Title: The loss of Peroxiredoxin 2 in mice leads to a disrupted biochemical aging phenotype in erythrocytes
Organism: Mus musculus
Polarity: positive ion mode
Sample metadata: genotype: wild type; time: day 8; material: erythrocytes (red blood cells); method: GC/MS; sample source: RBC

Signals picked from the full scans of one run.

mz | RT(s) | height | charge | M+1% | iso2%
87.1 | 883 | 1.0e5 | - | - | -
321.9 | 883 | 9.8e4 | - | - | -
252.5 | 883 | 9.5e4 | - | - | -
263.3 | 883 | 8.9e4 | - | - | -
455.9 | 883 | 8.8e4 | - | - | -
455.0 | 883 | 8.6e4 | - | - | -
346.4 | 883 | 7.5e4 | - | - | -
425.3 | 883 | 6.8e4 | - | - | -
403.3 | 883 | 6.5e4 | 1 | 26 | -
318.4 | 883 | 6.3e4 | - | - | -
308.8 | 883 | 6.0e4 | - | - | -
386.3 | 883 | 5.9e4 | - | - | -
350.7 | 884 | 2.6e5 | - | - | -
253.3 | 884 | 2.5e5 | - | - | -
242.2 | 884 | 2.4e5 | - | - | -
210.4 | 884 | 2.2e5 | - | - | -
239.2 | 884 | 2.1e5 | - | - | -
299.0 | 884 | 1.9e5 | - | - | -
364.9 | 884 | 1.9e5 | - | - | -
272.3 | 884 | 1.7e5 | - | - | -
285.1 | 884 | 1.7e5 | - | - | -
240.2 | 884 | 1.5e5 | - | - | -
250.3 | 884 | 1.4e5 | - | - | -
271.3 | 884 | 1.4e5 | - | - | -
401.2 | 884 | 1.4e5 | - | - | -
344.8 | 884 | 1.4e5 | - | - | -
441.7 | 884 | 1.3e5 | - | - | -
297.2 | 884 | 1.2e5 | - | - | -
102.2 | 884 | 1.2e5 | - | - | -
224.3 | 884 | 1.1e5 | - | - | -
314.9 | 884 | 1.1e5 | - | - | -
417.3 | 884 | 1.1e5 | - | - | -
270.5 | 884 | 9.3e4 | - | - | -
295.4 | 884 | 9.1e4 | - | - | -
304.2 | 884 | 8.2e4 | - | - | -
310.5 | 884 | 7.9e4 | - | - | -
431.1 | 884 | 7.9e4 | - | - | -
291.3 | 884 | 7.2e4 | - | - | -
363.9 | 884 | 6.2e4 | - | - | -
440.8 | 884 | 6.0e4 | - | - | -
340.2 | 884 | 2.2e5 | - | - | -
197.9 | 884 | 1.2e5 | - | - | -
359.0 | 885 | 6.3e4 | - | - | -
205.1 | 886 | 1.2e5 | - | - | -
333.0 | 886 | 6.9e4 | - | - | -
265.1 | 886 | 1.2e5 | - | - | -
325.5 | 886 | 8.6e4 | - | - | -
430.0 | 887 | 1.3e5 | - | - | -
326.3 | 887 | 9.7e4 | - | - | -
251.0 | 887 | 7.7e4 | - | - | -
210.3 | 887 | 9.0e4 | - | - | -
400.0 | 887 | 6.4e4 | - | - | -
385.4 | 887 | 6.1e4 | - | - | -
280.3 | 887 | 1.6e5 | - | - | -
295.1 | 887 | 8.7e4 | - | - | -
72.4 | 888 | 2.3e5 | - | - | -
129.3 | 888 | 1.5e5 | - | - | -
89.2 | 888 | 6.5e4 | - | - | -
190.3 | 888 | 1.4e5 | - | - | -
415.1 | 888 | 9.6e4 | 1 | 43 | -
54.7 | 888 | 9.2e4 | - | - | -
249.3 | 888 | 7.5e4 | - | - | -
253.1 | 888 | 7.1e4 | - | - | -
194.2 | 889 | 1.0e5 | - | - | -
205.6 | 889 | 1.5e5 | - | - | -
70.9 | 889 | 8.3e4 | - | - | -
189.2 | 889 | 6.0e4 | - | - | -
220.8 | 889 | 1.5e5 | - | - | -
325.6 | 890 | 1.1e5 | - | - | -
210.2 | 890 | 1.0e5 | - | - | -
265.4 | 890 | 8.7e4 | - | - | -
201.2 | 890 | 6.5e4 | - | - | -
220.2 | 890 | 8.1e4 | - | - | -
355.1 | 890 | 1.7e5 | - | - | -
330.0 | 890 | 8.5e4 | - | - | -
284.1 | 890 | 6.7e4 | - | - | -
354.8 | 891 | 8.6e4 | - | - | -
197.3 | 891 | 6.0e4 | - | - | -
280.4 | 891 | 1.8e5 | - | - | -
132.7 | 891 | 1.5e5 | - | - | -
204.6 | 891 | 6.5e4 | - | - | -
269.2 | 891 | 6.5e4 | - | - | -
165.2 | 891 | 7.7e4 | - | - | -
431.1 | 891 | 9.5e4 | - | - | -
59.1 | 892 | 1.0e5 | - | - | -
268.2 | 892 | 9.1e4 | - | - | -
129.1 | 892 | 8.6e4 | - | - | -
204.1 | 892 | 8.0e4 | - | - | -
57.2 | 892 | 5.9e4 | - | - | -
280.0 | 892 | 1.2e5 | - | - | -
264.7 | 892 | 8.2e4 | - | - | -
217.3 | 892 | 8.1e4 | - | - | -
143.3 | 892 | 7.6e4 | - | - | -
115.1 | 892 | 6.6e4 | - | - | -
177.0 | 892 | 1.0e5 | - | - | -
340.5 | 893 | 1.4e5 | - | - | -
329.1 | 893 | 6.6e4 | 1 | 28 | -
150.4 | 893 | 6.3e4 | - | - | -
356.2 | 893 | 6.2e4 | - | - | -
130.8 | 894 | 8.4e4 | - | - | -
59.0 | 894 | 8.5e4 | - | - | -
268.2 | 894 | 7.0e4 | - | - | -
72.3 | 894 | 1.4e5 | - | - | -
299.0 | 894 | 7.3e4 | - | - | -
503.1 | 894 | 6.1e4 | - | - | -
146.4 | 895 | 1.0e5 | - | - | -
91.1 | 895 | 8.6e4 | - | - | -
415.1 | 895 | 1.1e5 | - | - | -
132.1 | 895 | 6.4e4 | - | - | -
340.1 | 896 | 9.5e4 | - | - | -
249.2 | 896 | 1.1e5 | - | - | -
204.7 | 896 | 9.9e4 | - | - | -
339.1 | 896 | 8.6e4 | - | - | -
96.1 | 896 | 2.7e5 | - | - | -
253.2 | 896 | 8.2e4 | - | - | -
399.1 | 896 | 6.5e4 | - | - | -
205.3 | 897 | 1.8e5 | - | - | -
115.1 | 897 | 8.9e4 | - | - | -
219.1 | 897 | 6.5e4 | - | - | -
430.2 | 897 | 1.0e5 | - | - | -
203.7 | 897 | 5.9e4 | - | - | -
266.2 | 897 | 9.5e4 | - | - | -
146.2 | 898 | 8.2e4 | - | - | -
102.9 | 898 | 6.6e4 | - | - | -
179.0 | 898 | 6.2e4 | - | - | -
250.2 | 898 | 6.0e4 | - | - | -
132.5 | 898 | 1.2e5 | - | - | -
197.1 | 898 | 9.4e4 | - | - | -
326.8 | 898 | 1.0e5 | - | - | -
222.2 | 898 | 6.7e4 | - | - | -
223.2 | 899 | 7.7e4 | - | - | -
89.2 | 899 | 5.9e4 | - | - | -
251.1 | 899 | 9.2e4 | - | - | -
203.2 | 899 | 6.4e4 | - | - | -
430.2 | 899 | 8.6e4 | - | - | -
265.5 | 899 | 7.2e4 | - | - | -
248.7 | 899 | 6.8e4 | - | - | -
119.2 | 899 | 1.4e5 | - | - | -
135.0 | 899 | 1.2e5 | 1 | 16 | -
93.1 | 899 | 6.6e4 | - | - | -
267.1 | 900 | 2.5e5 | - | - | -
95.2 | 900 | 1.3e5 | - | - | -
284.1 | 900 | 6.2e4 | - | - | -
120.0 | 900 | 6.2e4 | - | - | -
132.0 | 900 | 5.9e4 | - | - | -
128.8 | 900 | 2.3e5 | - | - | -
343.1 | 900 | 2.2e5 | 1 | 26 | -
55.2 | 900 | 1.2e5 | - | - | -
131.3 | 900 | 9.9e4 | - | - | -
129.4 | 900 | 9.7e4 | - | - | -
343.6 | 900 | 8.9e4 | - | - | -
57.1 | 900 | 8.1e4 | - | - | -
161.0 | 900 | 7.2e4 | - | - | -
69.1 | 900 | 7.0e4 | - | - | -
382.6 | 900 | 6.5e4 | - | - | -
54.6 | 900 | 6.3e4 | - | - | -
337.7 | 900 | 6.1e4 | - | - | -
201.1 | 900 | 6.0e4 | - | - | -
105.1 | 900 | 5.9e4 | - | - | -
145.1 | 900 | 9.6e4 | - | - | -
107.0 | 900 | 8.5e4 | - | - | -
197.2 | 900 | 8.1e4 | - | - | -
194.1 | 900 | 7.5e4 | - | - | -
121.2 | 900 | 6.8e4 | - | - | -
81.0 | 900 | 6.0e4 | - | - | -
97.1 | 901 | 9.0e4 | - | - | -
431.2 | 901 | 9.2e4 | 1 | 32 | -
72.2 | 901 | 1.8e5 | - | - | -
179.1 | 902 | 1.0e5 | - | - | -
176.6 | 902 | 7.2e4 | - | - | -
135.4 | 902 | 8.9e4 | - | - | -
340.2 | 902 | 8.9e4 | - | - | -
162.7 | 902 | 7.3e4 | - | - | -
222.1 | 903 | 8.1e4 | - | - | -
328.0 | 903 | 7.3e4 | - | - | -
204.6 | 903 | 6.7e4 | - | - | -
205.8 | 903 | 2.4e5 | - | - | -
190.4 | 903 | 1.3e5 | - | - | -
210.2 | 903 | 6.6e4 | - | - | -
115.0 | 903 | 6.1e4 | - | - | -
279.9 | 903 | 1.1e5 | - | - | -
195.1 | 904 | 9.1e4 | - | - | -
204.9 | 904 | 1.2e5 | - | - | -
223.2 | 904 | 8.5e4 | - | - | -
324.7 | 904 | 1.0e5 | - | - | -
135.3 | 904 | 6.4e4 | - | - | -
340.5 | 905 | 1.4e5 | - | - | -
87.1 | 905 | 7.8e4 | - | - | -
77.0 | 905 | 7.5e4 | - | - | -
134.4 | 905 | 7.3e4 | - | - | -
222.2 | 905 | 7.0e4 | - | - | -
327.1 | 905 | 1.9e5 | - | - | -
264.8 | 905 | 8.3e4 | - | - | -
269.1 | 905 | 7.9e4 | - | - | -
197.2 | 905 | 7.5e4 | - | - | -
219.1 | 905 | 6.4e4 | - | - | -
280.4 | 905 | 1.7e5 | - | - | -
117.1 | 905 | 9.5e4 | - | - | -
163.1 | 905 | 7.6e4 | - | - | -
250.1 | 905 | 6.1e4 | - | - | -
266.4 | 905 | 6.0e4 | - | - | -
134.0 | 906 | 8.0e4 | - | - | -
145.8 | 906 | 7.4e4 | - | - | -
249.0 | 906 | 9.3e4 | - | - | -
57.1 | 906 | 6.9e4 | - | - | -
284.1 | 906 | 6.6e4 | - | - | -
145.1 | 906 | 6.5e4 | - | - | -
89.0 | 906 | 6.4e4 | - | - | -
251.1 | 907 | 8.7e4 | - | - | -
190.2 | 907 | 6.1e4 | - | - | -
325.9 | 907 | 1.0e5 | - | - | -
268.1 | 907 | 7.3e4 | - | - | -
149.1 | 907 | 1.1e5 | - | - | -
401.1 | 907 | 9.8e4 | - | - | -
204.2 | 907 | 8.9e4 | - | - | -
205.2 | 907 | 2.0e5 | - | - | -
430.2 | 907 | 8.6e4 | - | - | -
279.4 | 907 | 7.5e4 | - | - | -
191.3 | 908 | 1.7e5 | - | - | -
176.7 | 908 | 9.2e4 | - | - | -
357.2 | 908 | 6.1e4 | 1 | 29 | -
253.1 | 908 | 6.5e4 | - | - | -
131.1 | 908 | 8.3e4 | - | - | -
428.7 | 908 | 7.2e4 | - | - | -
340.0 | 909 | 1.1e5 | - | - | -
354.8 | 909 | 7.7e4 | - | - | -
203.5 | 909 | 6.7e4 | - | - | -
355.4 | 909 | 6.1e4 | - | - | -
132.2 | 909 | 7.1e4 | - | - | -
326.2 | 909 | 1.1e5 | - | - | -
339.3 | 909 | 7.3e4 | - | - | -
399.2 | 909 | 6.4e4 | - | - | -
197.0 | 909 | 6.1e4 | - | - | -
177.1 | 909 | 1.3e5 | - | - | -
134.2 | 909 | 6.9e4 | - | - | -
210.1 | 910 | 7.9e4 | - | - | -
414.8 | 910 | 6.5e4 | - | - | -
429.7 | 910 | 8.3e4 | - | - | -
223.2 | 910 | 6.4e4 | - | - | -
401.1 | 911 | 8.5e4 | 1 | 41 | -
266.1 | 911 | 7.6e4 | - | - | -
72.1 | 911 | 1.8e5 | - | - | -
249.1 | 911 | 1.1e5 | - | - | -
222.1 | 911 | 9.6e4 | - | - | -
71.2 | 911 | 7.1e4 | - | - | -
119.1 | 912 | 9.9e4 | - | - | -
117.9 | 912 | 6.7e4 | - | - | -
428.7 | 912 | 1.1e5 | - | - | -
89.0 | 912 | 6.6e4 | - | - | -
192.1 | 912 | 1.7e5 | - | - | -
204.8 | 913 | 1.7e5 | - | - | -
356.1 | 913 | 9.8e4 | - | - | -
197.3 | 913 | 6.7e4 | - | - | -
206.0 | 913 | 2.5e5 | - | - | -
339.4 | 913 | 9.9e4 | - | - | -
253.2 | 913 | 6.8e4 | - | - | -
179.1 | 913 | 6.1e4 | - | - | -
203.1 | 914 | 6.6e4 | - | - | -
120.3 | 914 | 6.2e4 | - | - | -
205.5 | 914 | 1.2e5 | - | - | -
131.1 | 914 | 6.5e4 | - | - | -
116.6 | 914 | 6.0e4 | - | - | -
327.9 | 914 | 7.4e4 | - | - | -
78.0 | 914 | 6.1e4 | - | - | -
149.2 | 914 | 1.2e5 | - | - | -
324.6 | 914 | 1.1e5 | - | - | -
117.2 | 914 | 6.7e4 | - | - | -
57.1 | 914 | 6.2e4 | - | - | -
145.9 | 914 | 6.0e4 | - | - | -
95.7 | 915 | 1.4e5 | - | - | -
415.0 | 915 | 1.1e5 | - | - | -
129.3 | 915 | 7.1e4 | - | - | -
145.3 | 915 | 6.7e4 | - | - | -
285.2 | 915 | 6.6e4 | - | - | -
72.3 | 915 | 2.3e5 | - | - | -
401.2 | 915 | 1.1e5 | - | - | -
354.6 | 915 | 9.2e4 | - | - | -
163.1 | 915 | 8.4e4 | - | - | -
149.0 | 915 | 7.9e4 | - | - | -
339.7 | 915 | 6.0e4 | - | - | -
190.4 | 915 | 8.7e4 | - | - | -
416.2 | 915 | 7.1e4 | - | - | -
115.0 | 916 | 7.2e4 | - | - | -
266.1 | 916 | 6.7e4 | - | - | -
279.9 | 916 | 9.0e4 | - | - | -
132.9 | 916 | 2.6e5 | - | - | -
204.1 | 916 | 1.1e5 | - | - | -
55.0 | 916 | 7.5e4 | - | - | -
280.4 | 916 | 1.4e5 | - | - | -
145.8 | 916 | 7.6e4 | - | - | -
71.2 | 916 | 6.0e4 | - | - | -
146.3 | 917 | 1.3e5 | - | - | -
264.8 | 917 | 9.5e4 | - | - | -
295.2 | 917 | 6.5e4 | - | - | -
311.0 | 917 | 6.5e4 | - | - | -
178.1 | 917 | 6.0e4 | - | - | -
59.1 | 918 | 1.2e5 | - | - | -
203.6 | 918 | 7.3e4 | - | - | -
428.7 | 918 | 6.4e4 | - | - | -
293.2 | 918 | 5.9e4 | - | - | -
278.6 | 918 | 5.9e4 | - | - | -
342.9 | 918 | 1.2e5 | - | - | -
311.1 | 918 | 6.1e4 | - | - | -
131.0 | 919 | 6.7e4 | - | - | -
430.1 | 919 | 8.5e4 | - | - | -
339.2 | 919 | 5.9e4 | - | - | -
264.5 | 919 | 7.3e4 | - | - | -
280.2 | 920 | 1.2e5 | - | - | -
197.2 | 920 | 8.6e4 | - | - | -
205.8 | 920 | 2.1e5 | - | - | -
132.6 | 920 | 1.1e5 | - | - | -
95.3 | 920 | 1.0e5 | - | - | -
401.3 | 920 | 8.7e4 | - | - | -
176.0 | 920 | 6.6e4 | - | - | -
89.1 | 920 | 6.6e4 | - | - | -
71.9 | 920 | 1.1e5 | - | - | -
431.2 | 921 | 8.7e4 | - | - | -
179.1 | 921 | 6.8e4 | - | - | -
280.5 | 921 | 1.9e5 | - | - | -
324.6 | 921 | 1.1e5 | - | - | -
163.0 | 921 | 7.5e4 | - | - | -
96.4 | 922 | 1.0e5 | - | - | -
134.1 | 922 | 6.8e4 | - | - | -
356.0 | 922 | 6.8e4 | - | - | -
132.9 | 922 | 1.8e5 | - | - | -
253.0 | 922 | 6.7e4 | - | - | -
163.2 | 922 | 6.6e4 | - | - | -
55.1 | 922 | 8.5e4 | - | - | -
284.1 | 922 | 7.3e4 | - | - | -
328.2 | 922 | 7.2e4 | - | - | -
115.0 | 923 | 7.0e4 | - | - | -
266.1 | 923 | 6.6e4 | - | - | -
190.7 | 923 | 1.8e5 | - | - | -
222.2 | 923 | 8.7e4 | - | - | -
71.7 | 923 | 8.4e4 | - | - | -
129.1 | 923 | 6.9e4 | - | - | -
195.2 | 923 | 6.5e4 | - | - | -
219.2 | 924 | 6.4e4 | - | - | -
145.3 | 924 | 9.0e4 | - | - | -
78.1 | 924 | 6.0e4 | - | - | -
135.1 | 924 | 1.2e5 | - | - | -
339.8 | 925 | 6.9e4 | - | - | -
58.7 | 925 | 6.9e4 | - | - | -
413.6 | 925 | 6.6e4 | - | - | -
146.2 | 925 | 1.0e5 | - | - | -
78.7 | 925 | 6.2e4 | - | - | -
340.4 | 925 | 1.0e5 | - | - | -
190.1 | 925 | 7.3e4 | - | - | -
401.1 | 925 | 6.8e4 | - | - | -
194.1 | 925 | 6.8e4 | - | - | -
429.4 | 925 | 1.5e5 | - | - | -
385.0 | 925 | 6.7e4 | - | - | -
103.1 | 925 | 6.3e4 | - | - | -
326.6 | 926 | 9.4e4 | - | - | -
87.2 | 926 | 6.8e4 | - | - | -
284.2 | 926 | 6.2e4 | - | - | -
265.1 | 926 | 1.5e5 | - | - | -
97.1 | 926 | 6.1e4 | - | - | -
326.0 | 926 | 1.2e5 | - | - | -
295.1 | 926 | 8.8e4 | - | - | -
162.1 | 926 | 6.3e4 | - | - | -
76.1 | 926 | 6.2e4 | - | - | -
329.1 | 926 | 6.8e4 | - | - | -
431.2 | 927 | 6.5e4 | - | - | -
251.0 | 927 | 9.1e4 | - | - | -
222.2 | 927 | 6.9e4 | - | - | -
279.0 | 927 | 6.2e4 | - | - | -
210.1 | 927 | 8.3e4 | - | - | -
117.0 | 927 | 8.1e4 | - | - | -
204.2 | 928 | 9.6e4 | - | - | -
175.8 | 928 | 7.6e4 | - | - | -
96.7 | 928 | 1.2e5 | - | - | -
149.1 | 928 | 9.4e4 | - | - | -
87.2 | 928 | 6.0e4 | - | - | -
178.3 | 928 | 6.0e4 | - | - | -
203.5 | 928 | 6.0e4 | - | - | -
279.6 | 928 | 7.0e4 | - | - | -
430.2 | 929 | 9.6e4 | - | - | -
89.0 | 929 | 6.4e4 | - | - | -
431.2 | 929 | 6.8e4 | 1 | 38 | -
130.8 | 929 | 6.6e4 | - | - | -
132.2 | 929 | 7.7e4 | - | - | -
266.2 | 930 | 8.1e4 | - | - | -
72.2 | 930 | 2.2e5 | - | - | -
176.7 | 930 | 1.1e5 | - | - | -
179.2 | 930 | 7.0e4 | - | - | -
197.2 | 930 | 6.9e4 | - | - | -
118.2 | 930 | 6.7e4 | - | - | -
339.4 | 930 | 6.5e4 | - | - | -
401.1 | 930 | 6.7e4 | - | - | -
103.1 | 930 | 6.6e4 | - | - | -
431.1 | 930 | 6.2e4 | 1 | 37 | -
190.4 | 931 | 1.0e5 | - | - | -
356.1 | 931 | 6.8e4 | - | - | -
205.1 | 931 | 1.6e5 | - | - | -
249.1 | 931 | 9.3e4 | - | - | -
134.1 | 931 | 6.8e4 | - | - | -
399.0 | 931 | 6.2e4 | - | - | -
280.3 | 931 | 2.1e5 | - | - | -
325.1 | 931 | 1.7e5 | - | - | -
